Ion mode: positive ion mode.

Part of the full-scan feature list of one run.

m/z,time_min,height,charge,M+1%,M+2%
795.472,4.09,3.7e4,2,124,-
798.466,4.09,3.7e4,-,-,-
798.207,4.09,3.5e4,2,58,-
641.369,4.09,3.4e4,-,-,-
529.818,4.09,3.3e4,-,-,-
537.657,4.09,3.0e4,-,-,-
643.168,4.09,2.7e4,-,-,-
533.488,4.09,2.4e4,3,131,-
788.981,4.09,2.3e4,-,-,-
641.570,4.09,2.3e4,-,-,-
644.170,4.09,2.2e4,-,-,-
530.646,4.09,2.0e4,-,-,-
530.802,4.09,1.8e4,-,-,-
797.211,4.09,1.7e4,-,-,-
640.767,4.09,1.6e4,-,-,-
543.338,4.09,5.6e4,-,-,-
537.154,4.09,5.2e4,3,70,-
806.735,4.09,4.8e4,-,-,-
544.492,4.09,4.2e4,-,-,-
640.969,4.09,4.2e4,1,46,60
644.392,4.09,3.7e4,-,-,-
650.175,4.09,3.6e4,-,-,-
809.212,4.09,3.0e4,-,-,-
651.975,4.09,3.0e4,-,-,-
540.658,4.09,2.6e4,3,156,-
645.370,4.09,2.6e4,-,-,-
652.978,4.09,2.4e4,-,-,-
807.970,4.09,2.3e4,-,-,-
547.814,4.09,2.2e4,-,-,-
531.155,4.09,1.8e4,-,-,-
653.398,4.10,6.4e4,-,-,-
546.680,4.10,6.2e4,3,51,-
658.201,4.10,5.7e4,-,-,-
542.018,4.10,5.1e4,2,95,-
541.162,4.10,4.9e4,2,48,-
817.737,4.10,4.8e4,-,-,-
539.514,4.10,4.6e4,-,-,-
653.600,4.10,4.6e4,-,-,-
817.986,4.10,4.5e4,-,-,-
649.978,4.10,4.3e4,-,-,-
647.606,4.10,3.9e4,-,-,-
638.799,4.10,3.9e4,-,-,-
539.172,4.10,3.6e4,-,-,-
806.483,4.10,3.6e4,-,-,-
660.783,4.10,3.5e4,-,-,-
536.157,4.10,3.2e4,-,-,-
650.377,4.10,2.1e4,-,-,-
820.725,4.10,2.1e4,-,-,-
649.572,4.10,1.6e4,-,-,-
558.177,4.10,6.6e4,-,-,-
552.000,4.10,6.3e4,-,-,-
661.207,4.10,5.5e4,-,-,-
658.782,4.10,5.2e4,-,-,-
548.164,4.10,4.6e4,3,84,-
662.405,4.10,4.4e4,-,-,-
549.348,4.10,4.2e4,-,-,-
666.207,4.10,3.9e4,-,-,-
551.834,4.10,3.8e4,3,149,-
658.582,4.10,3.8e4,-,-,-
656.410,4.10,3.8e4,-,-,-
658.982,4.10,3.4e4,-,-,-
547.169,4.10,3.1e4,-,-,-
546.521,4.10,3.1e4,2,103,-
820.480,4.10,3.0e4,-,-,-
552.815,4.10,2.6e4,-,-,-
658.382,4.10,2.5e4,-,-,-
546.165,4.10,2.2e4,-,-,-
563.323,4.10,2.0e4,-,-,-
556.687,4.11,6.6e4,2,97,-
826.010,4.11,6.5e4,2,147,-
555.671,4.11,6.3e4,-,-,-
547.333,4.11,6.1e4,3,118,-
827.254,4.11,5.9e4,2,132,-
559.338,4.11,5.8e4,-,-,-
554.021,4.11,5.6e4,2,49,-
662.202,4.11,5.5e4,-,-,-
558.844,4.11,5.1e4,-,-,-
667.789,4.11,5.0e4,-,-,-
828.006,4.11,4.8e4,2,82,-
828.739,4.11,4.5e4,-,-,-
667.387,4.11,4.4e4,-,-,-
674.022,4.11,4.3e4,-,-,-
669.587,4.11,3.9e4,1,57,-
661.984,4.11,3.9e4,1,54,-
828.991,4.11,3.8e4,-,-,-
553.171,4.11,3.5e4,-,-,-
645.797,4.11,3.3e4,-,-,-
549.163,4.11,3.0e4,-,-,-
679.412,4.11,2.9e4,-,-,-
831.478,4.11,2.9e4,-,-,-
668.990,4.11,2.7e4,-,-,-
669.387,4.11,2.6e4,-,-,-
671.389,4.11,2.4e4,-,-,-
552.662,4.11,2.4e4,-,-,-
811.494,4.11,2.3e4,-,-,-
829.246,4.11,2.0e4,-,-,-
670.011,4.12,5.8e4,-,-,-
837.019,4.12,5.7e4,2,155,-
838.260,4.12,5.4e4,2,142,-
566.844,4.12,5.3e4,-,-,-
563.012,4.12,5.3e4,-,-,-
565.530,4.12,5.2e4,-,-,-
676.393,4.12,5.2e4,1,60,65
559.503,4.12,5.1e4,-,-,-
671.007,4.12,4.9e4,-,-,-
562.527,4.12,4.4e4,-,-,-
839.749,4.12,4.0e4,-,-,-
561.181,4.12,4.0e4,-,-,-
665.215,4.12,3.9e4,-,-,-
676.590,4.12,3.6e4,-,-,-
671.208,4.12,3.5e4,-,-,-
678.592,4.12,3.2e4,-,-,-
676.191,4.12,3.2e4,1,67,-
567.325,4.12,2.7e4,-,-,-
839.496,4.12,2.5e4,2,147,-
676.792,4.12,2.4e4,-,-,-
570.827,4.12,2.3e4,-,-,-
680.395,4.12,2.1e4,-,-,-
569.351,4.12,6.4e4,3,132,-
571.364,4.12,6.2e4,2,92,-
568.532,4.12,6.0e4,2,101,-
848.025,4.12,5.4e4,2,164,-
849.262,4.12,5.2e4,2,133,-
684.616,4.12,4.8e4,-,-,-
572.854,4.12,4.8e4,-,-,-
567.681,4.12,4.7e4,-,-,-
850.017,4.12,4.2e4,-,-,-
685.197,4.12,3.9e4,-,-,-
560.170,4.12,3.8e4,-,-,-
850.753,4.12,3.8e4,-,-,-
685.395,4.12,3.6e4,-,-,-
577.332,4.12,3.2e4,-,-,-
679.594,4.12,3.0e4,-,-,-
851.005,4.12,2.9e4,-,-,-
574.828,4.12,2.8e4,-,-,-
687.195,4.12,2.7e4,-,-,-
855.517,4.12,2.4e4,-,-,-
568.327,4.12,2.0e4,-,-,-
693.422,4.13,6.0e4,-,-,-
570.348,4.13,5.9e4,3,89,-
859.032,4.13,5.2e4,2,164,-
569.184,4.13,5.0e4,-,-,-
687.625,4.13,4.8e4,-,-,-
687.829,4.13,4.3e4,-,-,-
583.836,4.13,4.1e4,-,-,-
575.184,4.13,3.9e4,-,-,-
861.018,4.13,3.9e4,-,-,-
560.345,4.13,3.8e4,-,-,-
571.177,4.13,3.7e4,-,-,-
575.678,4.13,3.3e4,-,-,-
591.840,4.13,3.2e4,-,-,-
684.993,4.13,3.0e4,-,-,-
581.835,4.13,3.0e4,-,-,-
688.398,4.13,2.8e4,-,-,-
578.332,4.13,2.8e4,-,-,-
694.198,4.13,2.5e4,-,-,-
689.397,4.13,2.3e4,-,-,-
584.023,4.13,6.0e4,-,-,-
583.193,4.13,6.0e4,2,103,-
871.531,4.13,5.9e4,-,-,-
583.363,4.13,5.1e4,3,120,-
585.024,4.13,4.8e4,-,-,-
871.281,4.13,4.8e4,2,131,-
696.432,4.13,4.7e4,-,-,-
590.190,4.13,4.2e4,-,-,-
870.036,4.13,4.0e4,-,-,-
697.422,4.13,4.0e4,-,-,-
701.434,4.13,3.8e4,-,-,-
584.835,4.13,3.8e4,-,-,-
691.632,4.13,3.7e4,-,-,-
598.344,4.13,3.4e4,-,-,-
702.407,4.13,2.6e4,-,-,-
503.310,4.13,2.5e4,-,-,-
585.188,4.14,6.3e4,2,53,-
591.046,4.14,6.2e4,-,-,-
882.537,4.14,5.4e4,2,61,-
711.031,4.14,3.9e4,-,-,-
696.631,4.14,3.7e4,-,-,-
177.112,4.14,3.4e4,-,-,-
702.610,4.14,3.3e4,-,-,-
589.337,4.14,3.0e4,-,-,-
711.610,4.14,3.0e4,-,-,-
589.184,4.14,3.0e4,-,-,-
705.006,4.14,2.8e4,-,-,-
605.849,4.14,2.7e4,-,-,-
309.191,4.14,2.2e4,-,-,-
494.299,4.14,1.8e4,-,-,-
892.304,4.14,6.6e4,2,71,-
594.871,4.14,5.9e4,-,-,-
595.842,4.14,5.3e4,2,56,-
591.197,4.14,5.3e4,3,171,-
893.794,4.14,5.1e4,-,-,-
717.249,4.14,4.9e4,-,-,-
592.360,4.14,4.9e4,3,81,-
597.193,4.14,4.9e4,-,-,-
592.196,4.14,4.7e4,3,87,-
719.837,4.14,3.9e4,-,-,-
593.187,4.14,3.5e4,-,-,-
892.053,4.14,3.4e4,-,-,-
711.415,4.14,3.4e4,-,-,-
